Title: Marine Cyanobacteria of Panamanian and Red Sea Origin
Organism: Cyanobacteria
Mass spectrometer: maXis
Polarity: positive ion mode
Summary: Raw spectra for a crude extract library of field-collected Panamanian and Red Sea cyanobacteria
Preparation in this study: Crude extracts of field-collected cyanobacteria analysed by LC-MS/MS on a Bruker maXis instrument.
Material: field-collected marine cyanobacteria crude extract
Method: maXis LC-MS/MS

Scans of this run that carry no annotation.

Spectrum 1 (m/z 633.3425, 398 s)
299.108 (7), 320.193 (8), 335.175 (7), 337.104 (100), 338.107 (28), 339.154 (21), 339.248 (11), 340.165 (14), 613.339 (7), 631.275 (7)

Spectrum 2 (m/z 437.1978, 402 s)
167.076 (7), 190.007 (5), 245.112 (5), 273.200 (8), 337.105 (9), 381.115 (5), 428.318 (7), 435.216 (7), 437.194 (100)

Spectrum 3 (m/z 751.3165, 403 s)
337.105 (11), 437.193 (100), 438.197 (27), 439.202 (8)

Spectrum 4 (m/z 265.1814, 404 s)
135.120 (8), 137.064 (9), 147.119 (12), 163.112 (12), 191.107 (15), 203.140 (8), 205.123 (9), 247.169 (12), 263.239 (60), 265.180 (100)

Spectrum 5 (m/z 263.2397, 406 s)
134.094 (12), 136.086 (13), 147.078 (11), 149.098 (16), 163.115 (11), 217.087 (10), 219.173 (11), 245.147 (13), 261.181 (12), 263.236 (100)

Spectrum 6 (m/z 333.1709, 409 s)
107.088 (13), 121.101 (12), 123.081 (9), 149.060 (19), 220.107 (13), 289.250 (9), 313.166 (9), 317.183 (10), 331.208 (12), 333.166 (100)

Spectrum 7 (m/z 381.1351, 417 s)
95.083 (7), 279.086 (10), 320.044 (8), 325.080 (7), 330.164 (7), 338.937 (7), 360.025 (6), 360.059 (6), 379.167 (9), 381.132 (100)

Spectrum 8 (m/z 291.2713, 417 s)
105.033 (8), 179.068 (6), 235.208 (7), 273.189 (7), 289.144 (11), 289.155 (6), 289.169 (8), 289.177 (9), 289.251 (14), 291.270 (100)

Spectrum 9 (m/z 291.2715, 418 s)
149.093 (8), 177.091 (9), 177.130 (7), 191.106 (7), 197.021 (7), 261.221 (7), 289.142 (19), 289.178 (9), 289.255 (25), 291.268 (100)

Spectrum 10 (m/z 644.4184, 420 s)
149.059 (12), 284.189 (12), 329.171 (16), 332.188 (12), 333.166 (22), 334.173 (7), 337.104 (100), 338.107 (12), 339.110 (6), 592.871 (14)

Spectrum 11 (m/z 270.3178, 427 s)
128.125 (2), 158.191 (19), 159.192 (3), 202.095 (3), 209.149 (2), 231.169 (2), 251.137 (3), 251.198 (4), 268.228 (3), 270.315 (100)

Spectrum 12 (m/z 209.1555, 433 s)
109.101 (11), 121.100 (10), 135.079 (10), 153.092 (16), 153.128 (18), 155.105 (21), 193.128 (12), 207.139 (11), 207.175 (32), 209.153 (100)

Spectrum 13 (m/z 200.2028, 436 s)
131.086 (7), 145.067 (7), 155.085 (20), 157.102 (13), 160.086 (7), 170.109 (36), 173.093 (6), 181.154 (5), 185.131 (11), 200.200 (100)

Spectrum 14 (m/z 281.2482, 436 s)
149.026 (13), 150.094 (30), 164.105 (12), 165.089 (12), 195.090 (40), 196.093 (14), 224.128 (100), 245.228 (15), 263.240 (25), 279.156 (58)

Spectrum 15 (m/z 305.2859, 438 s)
133.103 (8), 163.044 (7), 177.135 (9), 180.056 (7), 276.120 (8), 285.182 (8), 303.162 (12), 303.189 (14), 303.269 (26), 305.283 (100)

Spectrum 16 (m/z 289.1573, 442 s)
135.074 (11), 202.100 (9), 219.070 (8), 231.138 (8), 233.091 (32), 233.163 (7), 278.070 (7), 287.160 (11), 287.195 (15), 289.155 (100)

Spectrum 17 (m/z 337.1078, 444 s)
133.073 (5), 149.131 (6), 249.177 (5), 252.234 (5), 264.206 (5), 293.174 (7), 299.162 (5), 299.235 (6), 335.184 (9), 337.104 (100)

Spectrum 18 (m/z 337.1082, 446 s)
116.964 (6), 150.092 (5), 291.192 (4), 293.177 (8), 295.188 (5), 299.158 (6), 317.232 (5), 335.121 (5), 335.181 (13), 337.105 (100)

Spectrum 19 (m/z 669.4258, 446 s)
131.087 (36), 327.079 (25), 337.104 (100), 366.143 (45), 375.212 (25), 419.236 (51), 585.327 (23), 667.415 (37)

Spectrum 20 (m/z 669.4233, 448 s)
271.195 (8), 315.076 (8), 318.233 (11), 337.102 (5), 338.121 (8), 365.139 (19), 366.155 (8), 381.160 (7), 391.232 (7), 669.419 (100)

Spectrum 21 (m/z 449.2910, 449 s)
163.111 (12), 217.155 (22), 235.167 (12), 265.184 (8), 279.133 (9), 336.146 (8), 381.145 (16), 446.338 (10), 447.279 (10), 449.284 (100)

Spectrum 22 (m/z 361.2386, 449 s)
105.035 (21), 119.086 (27), 163.076 (96), 164.082 (32), 168.075 (22), 208.142 (22), 227.139 (25), 287.204 (22), 313.194 (23), 361.237 (100)

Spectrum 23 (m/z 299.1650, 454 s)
149.136 (3), 186.225 (3), 193.044 (3), 220.178 (3), 234.163 (3), 257.152 (3), 277.076 (3), 280.229 (5), 282.276 (3), 299.163 (100)

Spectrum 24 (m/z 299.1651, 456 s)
161.135 (4), 207.113 (6), 257.149 (8), 257.251 (8), 279.229 (5), 281.240 (4), 282.281 (5), 297.233 (6), 297.260 (7), 299.162 (100)

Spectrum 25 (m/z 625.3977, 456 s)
155.066 (4), 186.092 (3), 279.192 (3), 281.119 (4), 310.202 (3), 317.205 (3), 351.188 (3), 365.134 (6), 490.841 (3), 625.392 (100)

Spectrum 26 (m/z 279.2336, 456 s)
126.091 (9), 149.023 (100), 150.026 (11), 161.095 (17), 179.107 (11), 203.105 (10), 221.117 (10), 263.234 (10), 277.181 (20), 277.255 (27)

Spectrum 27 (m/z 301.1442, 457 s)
245.087 (12), 259.174 (6), 265.249 (9), 266.256 (6), 276.186 (7), 281.204 (5), 282.279 (16), 297.101 (5), 299.160 (85), 301.141 (100)

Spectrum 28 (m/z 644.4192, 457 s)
337.101 (44), 365.135 (100), 366.138 (24), 441.295 (19), 592.878 (22), 593.379 (30), 606.385 (19), 628.393 (24), 628.899 (24), 641.360 (21)

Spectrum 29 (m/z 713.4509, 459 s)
226.078 (4), 319.237 (5), 321.141 (5), 337.108 (5), 375.212 (4), 421.237 (8), 422.247 (3), 669.412 (3), 711.322 (4), 713.445 (100)

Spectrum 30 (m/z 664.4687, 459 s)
165.085 (14), 233.190 (22), 277.213 (11), 333.170 (9), 335.187 (12), 337.110 (11), 365.131 (18), 647.439 (16), 661.449 (20), 664.462 (100)

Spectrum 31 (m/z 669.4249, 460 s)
163.077 (3), 165.888 (2), 172.139 (2), 337.104 (4), 345.172 (3), 359.155 (2), 361.232 (2), 366.139 (2), 666.468 (2), 669.418 (100)

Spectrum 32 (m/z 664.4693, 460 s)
233.193 (29), 318.241 (25), 319.340 (25), 333.165 (25), 351.202 (24), 365.133 (100), 366.140 (32), 366.230 (24), 661.437 (27), 664.460 (97)

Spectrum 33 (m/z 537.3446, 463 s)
125.133 (2), 171.121 (2), 259.168 (2), 263.197 (2), 277.184 (2), 301.138 (6), 315.156 (2), 405.752 (2), 534.358 (2), 537.340 (100)

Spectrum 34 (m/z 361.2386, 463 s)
105.033 (31), 151.146 (6), 163.076 (100), 164.080 (13), 208.173 (7), 221.236 (6), 305.318 (8), 319.149 (7), 359.233 (14), 361.234 (95)

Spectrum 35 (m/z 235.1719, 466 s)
124.051 (12), 125.058 (15), 129.072 (6), 137.060 (23), 147.117 (7), 179.103 (18), 204.172 (7), 217.159 (6), 233.189 (34), 235.169 (100)

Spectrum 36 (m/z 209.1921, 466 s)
95.087 (13), 99.053 (10), 123.079 (11), 123.116 (13), 125.099 (11), 139.117 (17), 155.106 (27), 193.196 (9), 207.175 (14), 209.190 (100)

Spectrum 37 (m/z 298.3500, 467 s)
109.100 (9), 158.190 (9), 163.143 (7), 186.219 (7), 245.224 (9), 259.167 (8), 263.239 (10), 279.238 (7), 282.270 (7), 298.347 (100)

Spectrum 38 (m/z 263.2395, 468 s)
107.093 (24), 117.072 (21), 124.078 (24), 133.101 (29), 135.086 (24), 212.813 (22), 225.137 (28), 261.114 (35), 261.186 (26), 263.236 (100)

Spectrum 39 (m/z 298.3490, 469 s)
155.107 (11), 156.137 (10), 186.220 (8), 187.222 (8), 193.113 (9), 245.069 (8), 245.229 (11), 279.235 (9), 280.260 (14), 298.346 (100)

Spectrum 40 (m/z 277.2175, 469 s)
137.099 (4), 149.023 (100), 150.029 (8), 167.033 (5), 168.029 (6), 205.086 (5), 277.213 (5)

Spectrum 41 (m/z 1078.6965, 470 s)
395.268 (2), 548.860 (2), 550.367 (1), 551.366 (1), 662.471 (2), 776.552 (1), 1057.704 (2), 1058.709 (2), 1059.707 (2), 1078.686 (100)

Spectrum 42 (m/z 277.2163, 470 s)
121.028 (6), 136.086 (4), 149.024 (100), 150.026 (9), 205.087 (6), 261.218 (4), 275.199 (10), 275.224 (7), 277.215 (17)

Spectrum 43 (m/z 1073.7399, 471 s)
168.101 (29), 282.182 (27), 340.224 (24), 395.265 (28), 410.277 (25), 1056.696 (100), 1057.707 (38), 1058.711 (38), 1070.737 (26), 1071.728 (29)

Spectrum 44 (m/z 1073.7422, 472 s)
167.130 (40), 225.159 (32), 227.177 (32), 395.263 (94), 409.283 (47), 508.375 (32), 1056.700 (100), 1057.714 (79), 1070.739 (33), 1071.733 (87)

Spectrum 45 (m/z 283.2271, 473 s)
131.003 (7), 139.077 (8), 149.019 (9), 195.064 (8), 243.145 (9), 263.197 (8), 263.236 (18), 265.212 (9), 281.263 (15), 283.225 (100)

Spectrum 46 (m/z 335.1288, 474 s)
119.053 (3), 145.095 (3), 163.077 (3), 206.170 (3), 263.239 (2), 265.041 (3), 297.182 (4), 333.165 (21), 333.238 (4), 335.125 (100)

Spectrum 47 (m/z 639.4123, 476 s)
184.072 (8), 302.144 (9), 337.103 (9), 359.221 (7), 362.235 (6), 363.290 (8), 365.137 (34), 365.196 (22), 366.201 (6), 639.407 (100)

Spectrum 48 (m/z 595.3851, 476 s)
184.069 (17), 283.226 (13), 301.139 (52), 302.149 (11), 317.210 (11), 319.222 (14), 320.253 (29), 337.104 (12), 592.419 (12), 595.381 (100)

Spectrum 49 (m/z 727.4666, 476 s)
177.112 (6), 184.073 (11), 337.099 (6), 400.815 (6), 419.194 (9), 578.233 (6), 589.550 (7), 598.639 (5), 723.510 (5), 727.458 (100)

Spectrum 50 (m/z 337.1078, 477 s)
109.104 (6), 149.149 (8), 219.179 (6), 289.218 (6), 293.695 (7), 305.242 (6), 317.292 (5), 335.130 (22), 335.177 (8), 337.104 (100)

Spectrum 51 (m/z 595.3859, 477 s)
184.074 (10), 301.140 (40), 317.213 (8), 320.257 (10), 337.106 (6), 338.112 (6), 480.779 (8), 553.323 (6), 592.434 (6), 595.380 (100)

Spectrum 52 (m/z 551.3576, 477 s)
184.072 (9), 186.084 (9), 264.174 (8), 273.183 (8), 275.117 (9), 301.141 (11), 302.144 (13), 465.240 (8), 549.498 (9), 551.352 (100)

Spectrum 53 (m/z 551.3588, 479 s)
215.087 (7), 273.187 (5), 283.228 (5), 301.139 (27), 302.149 (10), 333.159 (5), 402.218 (5), 425.217 (5), 549.484 (10), 551.356 (100)

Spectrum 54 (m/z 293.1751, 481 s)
137.060 (8), 165.128 (7), 181.047 (10), 182.045 (11), 275.235 (7), 277.251 (9), 291.191 (8), 291.228 (13), 291.266 (6), 293.172 (100)

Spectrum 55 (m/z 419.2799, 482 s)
112.086 (7), 144.074 (8), 163.110 (6), 182.192 (8), 209.190 (77), 210.194 (21), 227.201 (9), 268.725 (8), 289.765 (7), 419.276 (100)

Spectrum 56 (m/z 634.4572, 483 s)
165.092 (42), 283.222 (42), 291.234 (53), 333.206 (41), 337.104 (100), 359.163 (39), 365.140 (48), 366.136 (46), 617.431 (82), 618.428 (39)

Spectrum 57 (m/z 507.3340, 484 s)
155.068 (3), 243.116 (2), 287.144 (2), 293.168 (2), 301.139 (15), 302.146 (2), 381.193 (3), 421.217 (3), 422.226 (3), 507.330 (100)

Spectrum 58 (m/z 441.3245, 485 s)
133.083 (9), 209.188 (19), 231.172 (100), 248.129 (8), 249.181 (11), 315.179 (36), 316.184 (10), 318.201 (8), 438.758 (7), 441.321 (8)

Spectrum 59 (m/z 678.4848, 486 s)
127.130 (14), 133.086 (19), 199.096 (15), 209.191 (14), 247.204 (19), 365.131 (14), 661.449 (13), 662.460 (19), 663.441 (14), 678.478 (100)

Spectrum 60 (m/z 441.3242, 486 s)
137.106 (6), 159.116 (8), 209.190 (22), 231.172 (100), 232.176 (27), 235.172 (8), 249.184 (11), 315.179 (13), 336.707 (6), 419.205 (6)

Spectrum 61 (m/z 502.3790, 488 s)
171.063 (10), 209.188 (35), 291.225 (11), 293.173 (100), 293.247 (11), 294.173 (21), 359.208 (15), 485.345 (32), 486.348 (10), 502.375 (19)

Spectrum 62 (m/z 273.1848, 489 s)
99.044 (24), 105.069 (7), 169.157 (9), 194.079 (7), 227.173 (7), 231.173 (100), 232.175 (31), 249.186 (19), 271.189 (39), 273.186 (11)

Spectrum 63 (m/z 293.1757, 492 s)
99.044 (2), 135.120 (1), 137.095 (2), 161.095 (2), 164.144 (2), 181.048 (6), 238.216 (2), 291.232 (3), 291.268 (2), 293.173 (100)

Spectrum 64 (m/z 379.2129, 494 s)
109.110 (10), 149.028 (7), 157.082 (8), 177.111 (6), 185.078 (10), 202.120 (8), 362.339 (6), 376.254 (9), 377.257 (13), 379.209 (100)

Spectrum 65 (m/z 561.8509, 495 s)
291.230 (6), 293.172 (100), 294.174 (17), 295.170 (5), 301.137 (4), 312.265 (5), 338.103 (6), 450.888 (4), 560.326 (5), 561.847 (23)

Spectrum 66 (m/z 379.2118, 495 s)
125.057 (8), 149.021 (13), 150.970 (10), 184.076 (8), 185.080 (8), 341.840 (8), 376.248 (39), 377.255 (12), 377.299 (8), 379.209 (100)

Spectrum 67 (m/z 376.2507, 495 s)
149.055 (6), 169.194 (12), 170.204 (8), 185.079 (6), 248.124 (8), 269.189 (5), 367.739 (5), 374.229 (20), 374.312 (6), 376.246 (100)

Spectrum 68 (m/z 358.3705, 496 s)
185.043 (9), 185.083 (6), 319.237 (6), 321.188 (6), 321.274 (6), 340.354 (7), 341.364 (8), 355.288 (9), 356.273 (7), 358.368 (100)

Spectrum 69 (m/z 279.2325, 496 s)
109.104 (9), 149.024 (100), 150.027 (15), 221.191 (11), 223.204 (28), 263.235 (12), 277.175 (10), 277.210 (25), 277.255 (22), 279.229 (49)

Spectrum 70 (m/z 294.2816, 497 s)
108.080 (6), 122.096 (6), 126.090 (15), 135.084 (7), 151.070 (6), 203.103 (6), 221.116 (6), 262.249 (7), 277.247 (8), 294.280 (100)

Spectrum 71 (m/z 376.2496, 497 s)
113.135 (9), 128.152 (7), 143.068 (6), 169.192 (23), 170.201 (12), 185.084 (6), 203.108 (5), 316.221 (5), 374.227 (12), 376.246 (100)

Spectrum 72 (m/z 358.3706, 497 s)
137.099 (10), 185.079 (12), 196.090 (9), 201.092 (12), 317.208 (16), 321.280 (10), 340.354 (13), 341.215 (9), 356.282 (10), 358.368 (100)

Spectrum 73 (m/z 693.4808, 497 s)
184.073 (8), 289.223 (8), 325.110 (5), 363.247 (5), 377.237 (5), 379.214 (7), 407.241 (8), 413.310 (5), 690.245 (6), 693.474 (100)

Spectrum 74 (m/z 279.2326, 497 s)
149.023 (100), 150.025 (11), 151.151 (11), 223.206 (29), 261.182 (11), 263.231 (18), 277.178 (10), 277.215 (18), 277.250 (32), 279.230 (20)

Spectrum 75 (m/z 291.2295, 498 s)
109.089 (37), 126.090 (48), 179.142 (37), 229.114 (41), 248.239 (55), 249.183 (36), 262.247 (48), 289.173 (60), 289.213 (66), 291.226 (100)

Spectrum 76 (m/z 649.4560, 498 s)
157.171 (4), 223.203 (6), 319.231 (9), 337.101 (19), 338.105 (5), 341.263 (5), 376.239 (6), 377.257 (6), 647.389 (5), 649.450 (100)

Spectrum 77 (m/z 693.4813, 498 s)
184.071 (17), 309.282 (10), 337.106 (20), 375.251 (9), 378.233 (12), 425.270 (9), 474.774 (8), 479.274 (8), 690.402 (9), 693.475 (100)

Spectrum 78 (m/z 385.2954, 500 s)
153.168 (5), 181.052 (20), 187.077 (6), 190.025 (5), 199.061 (6), 255.120 (7), 297.727 (5), 357.224 (6), 383.222 (8), 385.291 (100)

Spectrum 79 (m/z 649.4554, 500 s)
193.106 (8), 194.116 (11), 297.244 (8), 323.250 (8), 329.234 (8), 337.105 (25), 349.174 (12), 352.245 (22), 376.242 (14), 649.447 (100)

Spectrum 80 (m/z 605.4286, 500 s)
243.149 (4), 297.239 (12), 298.239 (4), 309.281 (4), 317.209 (4), 323.263 (5), 333.169 (5), 333.194 (6), 337.108 (7), 605.424 (100)

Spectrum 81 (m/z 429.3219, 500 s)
109.102 (17), 147.115 (7), 167.142 (13), 209.187 (14), 223.205 (38), 324.332 (9), 412.316 (8), 427.212 (8), 427.249 (7), 429.319 (100)

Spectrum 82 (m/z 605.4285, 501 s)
297.241 (20), 301.169 (9), 309.279 (9), 319.273 (9), 323.252 (8), 333.170 (30), 334.168 (9), 337.101 (16), 341.262 (8), 605.425 (100)

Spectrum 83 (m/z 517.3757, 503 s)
184.082 (4), 223.206 (10), 293.178 (17), 293.245 (8), 295.220 (8), 297.240 (100), 298.242 (23), 299.187 (5), 381.741 (4), 517.373 (77)

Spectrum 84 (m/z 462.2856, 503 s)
183.139 (20), 185.140 (9), 223.207 (77), 224.209 (15), 239.200 (100), 240.205 (13), 245.184 (11), 362.787 (11), 402.258 (13), 462.283 (41)

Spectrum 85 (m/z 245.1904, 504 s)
107.081 (5), 129.067 (7), 131.023 (7), 163.026 (7), 173.099 (8), 187.111 (7), 187.149 (9), 201.131 (6), 243.175 (18), 245.188 (100)

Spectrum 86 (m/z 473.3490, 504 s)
207.064 (10), 223.205 (28), 225.077 (16), 245.189 (13), 246.192 (7), 249.182 (13), 251.196 (7), 253.212 (14), 281.141 (7), 473.346 (100)

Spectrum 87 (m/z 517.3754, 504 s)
223.206 (10), 245.190 (4), 292.235 (4), 293.174 (10), 293.243 (13), 294.276 (9), 297.241 (100), 298.244 (13), 299.166 (6), 517.371 (40)

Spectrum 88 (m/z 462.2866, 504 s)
125.095 (8), 183.138 (24), 223.205 (62), 224.210 (10), 239.200 (100), 240.205 (19), 243.179 (15), 245.187 (22), 460.266 (15), 462.281 (44)

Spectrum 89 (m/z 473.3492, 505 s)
207.064 (15), 223.207 (38), 225.075 (31), 245.188 (15), 246.192 (13), 251.198 (16), 253.215 (28), 267.191 (19), 362.783 (15), 473.345 (100)

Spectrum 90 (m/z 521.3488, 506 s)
223.206 (17), 235.208 (11), 267.191 (15), 297.239 (61), 298.245 (19), 301.142 (14), 301.179 (10), 303.226 (10), 519.325 (10), 521.344 (100)

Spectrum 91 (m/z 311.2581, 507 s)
167.143 (10), 209.116 (22), 237.112 (37), 255.122 (13), 291.266 (11), 309.202 (20), 309.248 (10), 309.275 (23), 309.351 (10), 311.255 (100)

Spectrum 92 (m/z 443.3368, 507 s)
133.088 (6), 171.101 (6), 209.191 (6), 223.204 (39), 224.212 (11), 226.144 (6), 234.032 (6), 239.203 (8), 423.288 (7), 443.334 (100)

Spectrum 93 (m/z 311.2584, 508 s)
109.099 (8), 209.115 (6), 237.114 (6), 255.122 (19), 263.235 (8), 291.267 (6), 294.255 (6), 309.239 (22), 309.280 (14), 311.255 (100)

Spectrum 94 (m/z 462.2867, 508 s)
105.070 (9), 150.124 (9), 163.107 (12), 181.124 (10), 208.127 (10), 223.094 (12), 223.209 (15), 239.202 (26), 460.267 (34), 462.282 (100)

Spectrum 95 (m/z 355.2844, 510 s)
119.087 (8), 136.112 (23), 155.109 (12), 164.110 (19), 182.119 (36), 183.120 (13), 200.128 (14), 312.250 (10), 331.301 (12), 355.283 (100)

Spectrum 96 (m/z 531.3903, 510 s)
239.200 (7), 290.213 (11), 291.228 (10), 297.240 (35), 309.244 (6), 309.272 (7), 311.256 (17), 393.772 (6), 480.350 (7), 531.385 (100)

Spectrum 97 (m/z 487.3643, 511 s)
237.094 (9), 246.193 (10), 253.215 (14), 261.181 (23), 262.205 (8), 267.193 (10), 267.227 (13), 268.184 (9), 411.278 (16), 487.361 (100)

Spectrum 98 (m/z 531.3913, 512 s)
265.161 (11), 291.228 (10), 297.243 (15), 301.141 (13), 302.210 (11), 303.214 (10), 307.181 (10), 311.254 (72), 312.260 (15), 531.385 (100)

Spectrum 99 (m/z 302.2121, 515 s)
147.076 (8), 149.131 (9), 155.108 (8), 159.119 (10), 160.119 (8), 173.093 (10), 204.119 (9), 245.191 (10), 261.181 (12), 302.209 (100)

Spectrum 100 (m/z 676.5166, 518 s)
176.108 (4), 194.114 (5), 276.118 (9), 311.252 (19), 312.259 (5), 388.245 (100), 389.247 (23)

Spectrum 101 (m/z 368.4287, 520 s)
150.121 (11), 156.174 (12), 167.111 (11), 176.105 (21), 194.118 (38), 195.122 (16), 212.130 (20), 254.281 (12), 256.298 (28), 368.427 (100)

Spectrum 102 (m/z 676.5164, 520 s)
276.122 (5), 311.257 (22), 312.263 (8), 377.230 (5), 388.246 (100), 389.250 (26), 390.250 (8), 397.238 (4)

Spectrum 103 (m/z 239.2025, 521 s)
107.081 (9), 109.102 (9), 123.082 (8), 123.122 (13), 153.128 (9), 183.139 (30), 184.137 (9), 221.195 (9), 237.221 (78), 239.201 (100)

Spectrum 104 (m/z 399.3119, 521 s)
124.973 (8), 184.071 (12), 230.154 (10), 241.113 (8), 260.104 (8), 287.127 (6), 302.210 (11), 357.284 (6), 397.234 (14), 399.309 (100)

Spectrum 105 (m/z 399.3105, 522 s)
95.984 (5), 163.112 (5), 193.987 (6), 234.133 (5), 239.142 (4), 271.123 (4), 331.156 (4), 383.241 (4), 397.236 (6), 399.309 (100)

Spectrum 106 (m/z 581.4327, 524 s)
301.142 (28), 301.211 (10), 302.209 (100), 303.212 (17), 305.244 (7), 311.256 (18), 312.259 (7), 333.167 (8), 341.207 (7), 579.370 (8)

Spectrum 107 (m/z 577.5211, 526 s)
289.075 (6), 297.238 (6), 301.141 (6), 311.256 (38), 312.261 (13), 321.277 (5), 404.199 (7), 453.345 (5), 574.485 (5), 575.413 (100)

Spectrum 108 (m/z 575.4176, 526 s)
284.139 (5), 287.201 (7), 289.218 (6), 289.276 (6), 297.239 (5), 311.256 (39), 312.256 (7), 329.184 (5), 573.354 (11), 575.413 (100)

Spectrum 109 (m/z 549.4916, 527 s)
214.805 (6), 260.922 (6), 301.142 (7), 311.256 (100), 312.257 (22), 313.261 (14), 334.176 (6), 365.268 (6), 379.219 (8), 549.487 (14)

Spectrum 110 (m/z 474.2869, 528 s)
147.118 (6), 175.112 (10), 176.109 (6), 202.123 (13), 220.135 (6), 223.208 (5), 237.220 (9), 238.144 (10), 362.157 (10), 474.283 (100)

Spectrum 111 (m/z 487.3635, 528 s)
111.082 (7), 185.077 (6), 212.152 (7), 267.236 (9), 272.172 (7), 297.190 (7), 409.365 (7), 485.109 (23), 485.271 (7), 487.360 (100)

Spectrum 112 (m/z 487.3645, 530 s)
100.079 (7), 156.064 (7), 175.148 (7), 182.133 (7), 249.220 (9), 252.235 (9), 267.232 (15), 426.323 (8), 485.115 (42), 487.360 (100)

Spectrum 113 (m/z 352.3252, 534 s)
92.995 (25), 111.117 (39), 295.280 (25), 313.289 (40), 329.762 (24), 331.304 (85), 333.291 (29), 334.309 (32), 335.293 (71), 352.320 (100)

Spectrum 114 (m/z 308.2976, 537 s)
107.072 (15), 109.056 (10), 140.104 (14), 209.118 (23), 217.191 (10), 237.110 (11), 289.250 (13), 292.278 (11), 306.285 (13), 308.296 (100)

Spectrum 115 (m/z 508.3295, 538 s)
251.234 (25), 253.215 (17), 256.263 (100), 257.267 (17), 259.204 (38), 269.187 (27), 270.185 (16), 271.206 (17), 273.216 (26), 275.196 (21)

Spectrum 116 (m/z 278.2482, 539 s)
97.101 (22), 123.106 (17), 124.078 (18), 125.100 (29), 137.097 (22), 149.023 (83), 151.063 (41), 183.138 (22), 264.196 (17), 278.248 (100)

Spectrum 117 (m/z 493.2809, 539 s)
235.206 (4), 237.222 (100), 238.224 (14), 256.263 (16), 259.204 (61), 260.206 (8), 493.278 (16)

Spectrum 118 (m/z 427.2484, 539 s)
171.100 (5), 181.088 (4), 184.074 (5), 203.182 (4), 237.115 (6), 241.105 (5), 301.745 (4), 349.148 (4), 425.301 (6), 427.245 (100)
